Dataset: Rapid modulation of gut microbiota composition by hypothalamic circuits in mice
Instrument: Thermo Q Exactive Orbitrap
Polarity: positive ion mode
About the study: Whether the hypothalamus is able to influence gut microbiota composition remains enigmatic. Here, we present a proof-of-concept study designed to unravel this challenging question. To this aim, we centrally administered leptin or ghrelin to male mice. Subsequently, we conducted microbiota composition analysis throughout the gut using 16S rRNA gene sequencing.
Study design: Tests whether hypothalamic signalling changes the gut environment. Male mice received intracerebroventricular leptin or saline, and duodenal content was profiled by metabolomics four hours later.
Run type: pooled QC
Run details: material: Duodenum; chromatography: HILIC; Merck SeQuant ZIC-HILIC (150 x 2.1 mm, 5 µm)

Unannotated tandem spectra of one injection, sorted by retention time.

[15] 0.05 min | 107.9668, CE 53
over 25%:
60.0365, 74.9561, 75.9798, 92.0006

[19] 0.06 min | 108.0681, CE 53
over 25%:
78.9286

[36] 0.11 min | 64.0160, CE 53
over 25%:
58.6344, 60.6410, 64.0185

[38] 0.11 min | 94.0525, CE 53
over 25%:
52.0187, 52.2415, 54.3689, 56.7672, 60.0436, 68.8026, 69.7678, 73.3591, 79.2893

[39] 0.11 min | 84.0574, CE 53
over 25%:
56.0498, 59.0527

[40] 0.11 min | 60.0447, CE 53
over 25%:
60.0448, 60.0812

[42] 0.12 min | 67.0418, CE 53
over 25%:
54.9606, 55.9281, 57.3267, 61.5715

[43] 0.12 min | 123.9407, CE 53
over 25%:
78.0012, 82.9285

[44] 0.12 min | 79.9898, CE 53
over 25%:
52.7895, 56.2770, 58.1214, 58.5817, 60.9450, 62.8918, 62.8952, 65.0617, 66.9296

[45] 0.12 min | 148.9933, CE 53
over 25%:
59.0900, 92.0017, 111.0814, 130.0590

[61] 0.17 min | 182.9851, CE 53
over 25%:
60.9677, 92.0048, 92.8833, 102.8840, 154.1017

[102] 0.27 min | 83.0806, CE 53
over 25%:
71.4643, 74.7569

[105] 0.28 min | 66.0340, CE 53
over 25%:
66.0341
up to 5%:
51.6275

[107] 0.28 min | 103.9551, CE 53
over 25%:
51.0391, 53.9271, 60.0813

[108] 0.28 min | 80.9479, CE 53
over 25%:
53.9979, 54.0342
up to 5%:
67.0291

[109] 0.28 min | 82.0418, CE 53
over 25%:
55.0377, 70.0569

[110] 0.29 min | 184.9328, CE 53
over 25%:
56.9974, 57.3078, 64.1549, 85.1814, 90.0597, 100.3517, 120.8097, 167.8851

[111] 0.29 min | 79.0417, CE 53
over 25%:
52.0187
5 to 25%:
51.1359, 66.6838, 68.6446, 79.0416

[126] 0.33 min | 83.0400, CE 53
over 25%:
58.8307, 64.8353, 65.8343

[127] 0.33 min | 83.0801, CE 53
over 25%:
54.5273, 61.0421, 62.5756

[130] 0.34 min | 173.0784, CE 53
over 25%:
57.9714, 112.1169, 120.8460, 141.8140, 173.0792

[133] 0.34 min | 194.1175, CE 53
over 25%:
92.0011, 107.0495, 135.0443, 194.1173

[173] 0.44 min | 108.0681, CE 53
over 25%:
55.8231, 63.0447, 67.0419, 69.4026, 73.8560, 83.8387

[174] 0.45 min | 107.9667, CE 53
over 25%:
67.0417, 71.9082, 82.9747, 89.0365

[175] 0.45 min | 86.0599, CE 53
over 25%:
58.0656, 86.0602

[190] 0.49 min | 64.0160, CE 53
over 25%:
50.2877, 61.3689, 64.0185

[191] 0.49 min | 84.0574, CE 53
over 25%:
56.0499, 60.7676

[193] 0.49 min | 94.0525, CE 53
over 25%:
52.0186, 53.2537, 54.2821, 54.3550, 90.1448, 90.2886, 94.0525

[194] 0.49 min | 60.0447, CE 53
over 25%:
60.0447
5 to 25%:
50.8804

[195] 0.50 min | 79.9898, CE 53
over 25%:
64.7354

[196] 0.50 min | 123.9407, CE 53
over 25%:
54.0472, 54.4703, 71.2471, 88.8388, 90.3799, 106.1822, 110.3034

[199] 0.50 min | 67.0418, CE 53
over 25%:
50.8525, 59.6806, 64.2242

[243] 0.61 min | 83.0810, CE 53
over 25%:
58.7214, 73.6738, 78.5384

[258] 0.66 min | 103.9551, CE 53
over 25%:
55.7840, 60.0813, 63.1009, 67.3695, 75.8185, 100.7429

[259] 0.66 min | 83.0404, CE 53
over 25%:
51.5788, 54.9064, 56.8882, 73.8672

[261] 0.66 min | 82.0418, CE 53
over 25%:
50.4092, 54.0343, 55.0375, 62.8663

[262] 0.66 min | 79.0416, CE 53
over 25%:
52.0186
5 to 25%:
52.2136, 60.4221, 62.7852

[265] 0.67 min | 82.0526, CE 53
over 25%:
53.0267, 53.4506, 54.0513, 55.0374, 60.4445, 63.8199, 66.4343, 70.4228, 74.2359

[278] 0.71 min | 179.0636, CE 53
over 25%:
92.0002, 136.0216, 179.0639
5 to 25%:
92.0051

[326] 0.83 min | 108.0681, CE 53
over 25%:
68.5174, 80.4730, 87.6098

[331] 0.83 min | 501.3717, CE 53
over 25%:
92.0037, 369.3534, 408.9628, 442.7246
5 to 25%:
79.0548, 122.9482

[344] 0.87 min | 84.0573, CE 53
over 25%:
56.9550, 59.1915, 62.2888, 73.5234, 80.2150, 80.3546, 82.4309

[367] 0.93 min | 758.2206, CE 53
over 25%:
71.9659, 81.0700, 91.9994, 92.0054, 170.9603, 278.0723, 317.8418

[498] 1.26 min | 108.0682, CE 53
over 25%:
52.6691, 61.9649, 89.4642

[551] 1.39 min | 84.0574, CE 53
over 25%:
63.8625, 66.1190, 75.8184

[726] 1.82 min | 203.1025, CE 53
over 25%:
86.0601, 90.0551, 114.0551
5 to 25%:
161.0923
up to 5%:
54.9810, 63.9948, 67.0350, 72.0445, 72.0816, 79.0535, 105.0142, 105.0702, 161.0753, 162.0554, 163.0449

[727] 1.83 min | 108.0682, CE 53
over 25%:
53.9388, 68.0368, 92.0049

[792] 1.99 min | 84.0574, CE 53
over 25%:
56.0498, 58.0631

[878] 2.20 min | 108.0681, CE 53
over 25%:
92.0009, 92.0071
5 to 25%:
63.2869, 68.8117, 77.4271

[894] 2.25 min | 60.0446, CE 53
over 25%:
60.0448, 60.0811

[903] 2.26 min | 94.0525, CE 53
over 25%:
52.0184, 55.6618, 88.7855, 91.3264
